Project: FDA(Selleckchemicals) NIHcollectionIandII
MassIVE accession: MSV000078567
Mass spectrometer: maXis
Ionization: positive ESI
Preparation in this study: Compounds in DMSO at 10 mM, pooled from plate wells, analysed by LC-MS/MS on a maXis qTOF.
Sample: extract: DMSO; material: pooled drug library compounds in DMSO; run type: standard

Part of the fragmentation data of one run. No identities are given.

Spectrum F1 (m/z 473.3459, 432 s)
172.1229|0.074
235.9742|0.069
298.9086|0.081
315.1554|0.073
329.8845|0.066
358.0544|0.062
359.0720|0.093
380.9650|0.116
385.1838|0.066
398.9729|0.067
405.3310|0.079
470.3766|0.059
471.3193|0.066
471.4045|0.062
473.3455|1.000

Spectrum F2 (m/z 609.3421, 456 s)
135.0050|0.032
158.9661|0.035
161.1082|0.027
219.9095|0.039
233.1759|0.031
263.1587|0.024
265.1708|0.026
305.2459|0.026
338.8483|0.038
391.2191|0.030
489.7686|0.030
495.5381|0.032
521.4095|0.025
522.9058|0.025
551.9299|0.026
565.9093|0.026
587.2087|0.033
592.3468|0.036
607.7431|0.042
609.3388|1.000

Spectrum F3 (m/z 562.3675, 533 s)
91.0624|0.087
135.0002|0.073
146.1144|0.064
155.0971|0.069
158.9628|0.078
173.1165|0.090
226.9577|0.122
238.7953|0.092
243.1485|0.101
270.9907|0.066
288.9231|0.090
339.4051|0.066
421.5012|0.071
430.9170|0.099
449.8467|0.068
458.3589|0.068
463.0624|0.073
463.5593|0.080
486.0445|0.068
530.8545|0.076
549.2067|0.066
559.0908|0.068
559.3914|0.052
559.5214|0.068
559.8221|0.062
559.8755|0.068
560.1943|0.068
560.3768|0.099
560.4344|0.075
560.5287|0.094
562.3686|1.000

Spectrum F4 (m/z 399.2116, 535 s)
135.0049|0.069
156.1377|0.072
256.7821|0.077
263.9695|0.063
270.9776|0.070
284.9633|0.097
292.2939|0.067
300.8730|0.090
344.0372|0.083
351.2774|0.079
357.1321|0.076
369.8742|0.086
381.2679|0.062
381.3184|0.062
397.2669|0.104
397.3087|0.069
399.2130|1.000

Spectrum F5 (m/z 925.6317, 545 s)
158.9656|0.074
226.9493|0.101
336.8546|0.056
430.9193|0.060
437.7893|0.036
453.9555|0.060
458.9604|0.071
505.1768|0.056
545.9844|0.066
674.0708|0.056
677.9781|0.100
740.7365|0.057
789.9869|0.060
797.3399|0.062
807.9916|0.060
809.0215|0.056
822.6710|0.059
901.8597|0.069
921.9260|0.048
922.0130|1.000
922.6047|0.069
923.0095|0.561
923.4178|0.063
924.0132|0.050
924.1265|0.039
925.6221|0.150

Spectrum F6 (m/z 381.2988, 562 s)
83.0641|0.050
103.0672|0.031
107.9716|0.055
165.1627|0.034
167.0430|0.038
184.8848|0.031
194.0149|0.040
195.0531|0.043
235.0762|0.042
242.9221|0.038
243.9344|0.036
249.1282|0.037
263.1618|0.033
294.9473|0.038
307.3776|0.039
316.1773|0.042
324.3337|0.045
334.6916|0.036
341.1271|0.037
348.2885|0.040
348.6786|0.036
353.2948|0.046
371.7139|0.042
373.2927|0.038
381.2981|1.000

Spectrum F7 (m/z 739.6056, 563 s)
158.9630|0.046
207.8398|0.041
217.8893|0.036
220.0216|0.036
226.9572|0.103
253.8787|0.040
294.9474|0.042
371.3304|0.039
381.2968|1.000
382.2977|0.324
382.6880|0.039
383.3119|0.065
385.2112|0.038
430.9356|0.049
532.9205|0.035
735.4929|0.027
736.4791|0.041
737.5091|0.071

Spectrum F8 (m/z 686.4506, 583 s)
113.1359|0.052
132.9911|0.066
133.0829|0.074
158.9627|0.060
188.0972|0.054
297.2793|0.057
304.8873|0.058
307.8659|0.066
325.2628|0.071
331.7156|0.080
368.7378|0.087
403.3053|0.077
451.1896|0.052
454.0690|0.058
484.9651|0.073
487.1591|0.057
516.2810|0.058
542.9504|0.051
549.2061|0.066
619.2875|0.058
643.0275|0.051
644.4768|0.054
648.6368|0.052
655.9415|0.076
676.4328|0.064
683.4235|0.064
683.9872|0.131
684.4641|0.104
686.4508|1.000

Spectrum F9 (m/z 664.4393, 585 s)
127.1443|0.049
144.0741|0.055
188.1055|0.052
200.0969|0.048
202.1234|0.071
226.9520|0.113
281.1891|0.042
284.0029|0.046
294.9470|0.043
306.8192|0.042
310.2769|0.059
320.8572|0.050
362.9238|0.037
377.2288|0.044
388.9856|0.060
391.3011|0.044
481.3473|0.042
514.6951|0.054
557.4039|0.043
583.5528|0.054
592.8255|0.055
624.3053|0.042
653.4311|0.055
660.9570|0.044
661.4277|0.086
661.9751|0.067
662.4688|0.211
664.4359|1.000

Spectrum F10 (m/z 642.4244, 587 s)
135.0534|0.064
144.0789|0.075
184.8874|0.058
221.1358|0.058
226.9492|0.073
233.9178|0.055
243.9405|0.070
259.0098|0.066
294.9471|0.087
340.3552|0.043
361.2587|0.064
376.9507|0.057
385.1718|0.052
407.3006|0.064
430.9022|0.057
437.0635|0.070
442.8756|0.072
469.3839|0.063
494.7757|0.069
507.8951|0.066
583.7070|0.066
621.3998|0.064
639.3540|0.055
639.9350|0.136
640.3710|0.058
640.4106|0.076
640.4509|0.040
640.5853|0.043
642.4216|1.000

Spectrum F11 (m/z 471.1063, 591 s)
116.0567|0.124
117.0583|0.089
126.9109|0.064
128.1449|0.056
128.9550|0.059
129.1404|0.080
135.0043|0.077
170.1568|0.061
172.1143|0.453
173.1165|0.109
174.1103|0.053
208.0777|0.061
281.9305|0.056
286.0340|0.105
303.8456|0.055
314.8053|0.097
336.9306|0.065
338.9759|0.056
363.1714|0.064
372.1702|0.072
383.8641|0.053
427.2121|0.069
467.5356|0.065
467.7938|0.061
468.5477|0.050
469.3171|0.059
469.3965|0.052
471.1068|1.000

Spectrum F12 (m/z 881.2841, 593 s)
49.9609|0.065
116.0549|0.069
128.0752|0.066
128.1360|0.069
158.8700|0.053
160.9767|0.099
172.1200|0.160
226.9549|0.128
270.9776|0.107
271.0038|0.062
282.1681|0.075
287.0536|0.054
288.0357|0.053
294.9417|0.121
302.2383|0.075
325.0078|0.053
336.9419|0.054
362.9226|0.050
390.8921|0.053
397.1620|0.054
400.8474|0.059
400.9510|0.056
401.9998|0.051
468.8495|0.063
471.1078|1.000
472.1044|0.221
472.4247|0.060
472.8617|0.079
473.1037|0.740
474.1040|0.149
474.2303|0.051
475.0946|0.221
476.0867|0.068
477.0943|0.051
489.8740|0.053
641.1320|0.053

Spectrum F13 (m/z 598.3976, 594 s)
180.9842|0.028
185.1122|0.024
221.1418|0.025
226.9559|0.039
242.0852|0.023
265.1641|0.025
270.9741|0.023
276.1491|0.024
289.1684|0.026
294.9404|0.023
320.1783|0.028
326.9951|0.025
358.2690|0.028
380.9571|0.024
394.8687|0.033
465.6615|0.029
485.3471|0.022
499.9159|0.024
520.4006|0.021
526.8085|0.026
533.3798|0.026
534.3317|0.034
549.3420|0.024
552.2942|0.023
583.4812|0.029
587.9043|0.026
594.8000|0.024
595.9160|0.048
596.3445|0.028
596.4169|0.065
596.4547|0.055
598.3980|1.000

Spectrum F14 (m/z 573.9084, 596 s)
158.9629|0.793
168.1122|0.914
184.8875|0.621
195.1393|0.810
221.1418|1.000
235.0853|0.914
301.2047|0.655
365.2001|0.638
374.8363|0.603
392.7912|0.827
403.3339|0.776
434.9608|0.672
437.1678|0.689
439.8978|0.965
468.3671|0.655
482.7724|0.759
486.1500|0.862
504.7739|0.655
507.8013|0.879
519.4114|0.776
530.0571|0.621
558.9845|0.896
565.3893|0.759
565.9040|0.603
566.3859|0.638
570.5585|0.689
570.8438|0.603

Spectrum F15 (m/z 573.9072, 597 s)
172.1124|0.452
197.0400|0.613
254.1513|0.484
301.2218|0.538
310.9049|0.516
430.3034|0.441
437.1924|0.333
442.8698|0.387
468.8495|0.505
473.8099|0.452
525.2929|0.484
536.8096|0.688
540.8615|0.441
565.3928|1.000
565.8957|0.516
572.3616|0.441
573.9071|0.527

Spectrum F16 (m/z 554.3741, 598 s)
97.1023|0.042
102.0673|0.045
125.0991|0.058
133.0853|0.052
177.1066|0.038
210.7883|0.039
216.9178|0.052
232.1314|0.043
232.9114|0.038
254.1449|0.047
276.1524|0.058
294.9438|0.039
336.2371|0.044
352.8982|0.041
371.1920|0.054
373.8619|0.038
417.2378|0.050
417.3110|0.041
417.7461|0.061
418.8615|0.046
430.8940|0.040
463.1908|0.049
465.2105|0.043
472.9092|0.039
488.8656|0.046
489.1385|0.041
497.5422|0.048
518.3367|0.045
543.3660|0.083
544.8773|0.039
551.2935|0.043
551.9052|0.041
552.3055|0.048
552.3873|0.054
552.8181|0.047
554.3730|1.000

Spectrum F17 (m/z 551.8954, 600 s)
133.0188|0.807
133.0877|0.719
166.0900|0.860
264.9763|0.842
276.1592|0.719
298.1761|0.894
314.7386|0.701
350.9904|0.631
358.2615|0.912
362.9178|0.737
364.2119|0.860
377.2138|0.649
380.2699|0.807
402.3073|0.772
418.2428|0.947
452.2817|0.824
470.4629|0.807
518.3461|0.824
522.9465|0.719
533.2834|0.772
537.0175|0.684
543.3790|1.000
544.3792|0.737

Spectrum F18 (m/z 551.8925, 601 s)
144.0718|0.577
226.9556|0.564
249.1815|0.449
276.1656|0.654
313.1726|0.590
320.1711|0.692
330.9660|0.500
358.2689|0.692
418.8941|0.577
525.2879|0.474
527.8367|0.526
529.9148|0.461
539.5060|0.564
543.8914|1.000
546.3418|0.526
548.4093|0.539
548.5911|0.461
549.3385|0.461
549.4631|0.808
551.8860|0.461

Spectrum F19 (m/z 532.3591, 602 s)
67.9074|0.029
144.0788|0.039
172.1174|0.029
175.0939|0.030
177.1144|0.026
289.1309|0.031
307.1609|0.032
311.9197|0.027
337.2522|0.038
359.7884|0.028
362.9333|0.024
395.2328|0.032
404.1932|0.032
422.2407|0.031
427.4014|0.024
430.9184|0.024
460.0944|0.030
465.2093|0.044
467.2687|0.027
485.3466|0.035
499.7196|0.030
508.2133|0.027
521.3776|0.052
521.8642|0.055
523.2645|0.024
525.2879|0.027
528.9207|0.030
529.3590|0.048
529.8839|0.024
530.0106|0.029
530.3716|0.064
532.3577|1.000

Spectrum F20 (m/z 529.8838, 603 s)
133.0875|0.255
210.1240|0.267
226.9568|0.255
253.1335|0.248
284.8085|0.255
314.2546|0.311
329.2320|0.280
355.1448|0.273
393.1616|0.280
393.3116|0.230
395.2283|0.273
433.3139|0.236
458.8401|0.230
461.8549|0.242
465.2099|0.360
483.0167|0.230
496.3084|0.335
500.2848|0.304
521.3677|1.000
521.8515|0.267
522.3497|0.311
527.4133|0.267

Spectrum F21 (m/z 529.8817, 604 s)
133.0899|0.560
141.1389|0.653
177.1119|0.600
188.1001|0.693
190.0789|0.626
219.1160|0.493
270.9808|0.520
275.7622|0.680
301.2114|0.613
329.2411|0.480
336.1896|0.507
336.2735|0.773
373.2271|0.840
395.2127|0.573
395.2483|0.626
397.2213|0.653
420.0354|0.507
475.4012|0.626
496.7921|0.707
497.3246|0.613
521.3771|0.573
523.3650|0.507
527.3517|0.680
527.3985|0.533
527.6767|0.533
529.8829|1.000

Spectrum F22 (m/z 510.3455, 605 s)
147.1170|0.039
166.9658|0.036
188.1002|0.033
254.1386|0.039
298.8741|0.031
341.3403|0.028
352.2742|0.032
358.2614|0.051
373.1696|0.029
373.6965|0.045
374.1661|0.041
380.2643|0.034
380.7784|0.043
397.2612|0.039
398.2257|0.035
440.3403|0.039
443.7005|0.031
484.8387|0.044
499.3286|0.048
499.3731|0.038
499.8471|0.035
500.3496|0.044
500.8636|0.043
501.3588|0.033
507.3116|0.031
507.8057|0.031
507.8767|0.042
508.2767|0.041
508.3126|0.043
508.3795|0.047
510.3439|1.000

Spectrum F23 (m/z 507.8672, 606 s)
192.9600|0.454
238.8938|0.477
303.9084|0.488
311.7619|0.500
320.1926|0.605
335.2197|0.488
337.1027|0.419
355.8282|0.477
358.7740|0.628
372.1706|0.547
373.2279|0.500
373.7158|0.523
387.1510|0.488
442.8708|0.430
461.1628|0.582
464.9532|0.419
496.1050|0.535
499.3510|0.465
499.8603|1.000
500.3492|0.430
505.3370|0.849
505.9595|0.640
507.8637|0.419

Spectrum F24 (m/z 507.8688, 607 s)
133.0900|0.614
135.1160|0.482
188.1057|0.530
199.1270|0.687
232.1225|0.446
256.2945|0.494
263.1199|0.422
264.9763|0.542
270.3097|0.458
276.1559|0.747
279.9226|0.614
314.2374|0.518
354.1895|0.422
364.1929|0.458
373.2123|0.530
397.2297|0.446
460.2146|0.578
463.3325|0.518
464.1812|0.434
469.3799|0.434
499.3506|1.000
499.8435|0.988
500.3834|0.518
503.9203|0.458
504.7636|0.470
505.3214|0.578
507.8621|0.482

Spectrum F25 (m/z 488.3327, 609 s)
133.0854|0.085
188.1029|0.081
218.9129|0.072
226.9540|0.067
306.9172|0.074
307.7197|0.089
351.2014|0.092
352.8910|0.079
359.7624|0.083
364.3714|0.072
413.7328|0.083
461.5006|0.065
477.3345|0.070
485.0403|0.089
485.2157|0.074
485.3424|0.070
488.3307|1.000

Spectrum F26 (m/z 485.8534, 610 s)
172.1203|0.786
209.9599|0.643
221.1093|0.715
233.1819|0.679
254.2878|0.679
277.1755|0.947
297.3312|0.625
351.1916|0.607
352.9133|0.822
407.6785|0.875
421.2235|0.643
439.9270|0.715
440.8793|0.839
452.7770|0.893
474.8591|0.768
477.3447|0.625
478.8577|0.661
483.2517|0.732
483.5496|0.715
484.3144|1.000

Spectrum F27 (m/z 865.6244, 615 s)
135.0049|0.091
176.0725|0.087
226.9499|0.180
227.9625|0.081
228.9613|0.085
242.9003|0.081
243.9468|0.085
263.9760|0.108
264.9243|0.093
311.0103|0.098
316.3860|0.081
321.8793|0.076
324.8966|0.087
332.9460|0.083
350.1517|0.085
388.9702|0.102
392.8502|0.076
434.8901|0.104
437.2134|0.074
466.9982|0.089
573.1428|0.093
590.8504|0.085
634.8730|0.081
657.8245|0.113
663.1544|0.098
663.2159|0.127
663.4569|0.089
671.2980|0.076
735.1073|0.093
735.5444|0.081
757.0262|0.083
759.7722|0.085
799.5266|0.083
838.8645|0.091
862.6093|0.074
865.6208|1.000

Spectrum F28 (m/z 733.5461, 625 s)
84.9484|0.062
157.0712|0.061
158.9678|0.057
226.9546|0.199
270.9837|0.062
294.9375|0.051
341.2662|0.058
360.3282|0.051
393.2797|0.054
396.9234|0.066
430.9140|0.061
435.8820|0.057
483.8829|0.053
599.3608|0.072
630.5066|0.056
634.8871|0.049
669.2410|0.058
730.9623|0.051
731.5812|0.058
733.5387|1.000

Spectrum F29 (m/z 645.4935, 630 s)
123.0860|0.073
223.0817|0.089
226.9505|0.154
244.1645|0.106
286.9052|0.091
287.0030|0.098
288.9248|0.091
342.2050|0.087
362.9178|0.062
371.1577|0.081
390.2549|0.089
407.8754|0.089
438.2754|0.102
444.8668|0.091
446.8747|0.054
521.2183|0.077
531.0748|0.077
575.4371|0.075
577.8890|0.085
585.9261|0.077
594.1109|0.095
611.9106|0.083
612.4297|0.085
613.3491|0.077
614.4044|0.075
633.5298|0.093
642.4563|0.104
642.4957|0.073
642.9308|0.089
643.5806|0.062
643.9018|0.093
645.4947|1.000

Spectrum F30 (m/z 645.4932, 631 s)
158.9780|0.070
171.0670|0.067
226.9562|0.130
282.3153|0.065
294.9269|0.070
301.2324|0.074
305.1763|0.074
308.9010|0.076
366.7651|0.070
371.8675|0.074
404.7222|0.067
417.2300|0.067
442.8808|0.060
444.9257|0.069
507.1244|0.081
510.8603|0.076
522.6462|0.074
558.0956|0.083
564.9626|0.062
577.8751|0.086
581.2673|0.069
581.6512|0.079
596.8213|0.062
612.9156|0.077
620.9241|0.106
641.5809|0.072
642.4484|0.077
642.4907|0.090
642.5291|0.081
642.9176|0.085
643.4595|0.051
643.5839|0.072
645.4941|1.000
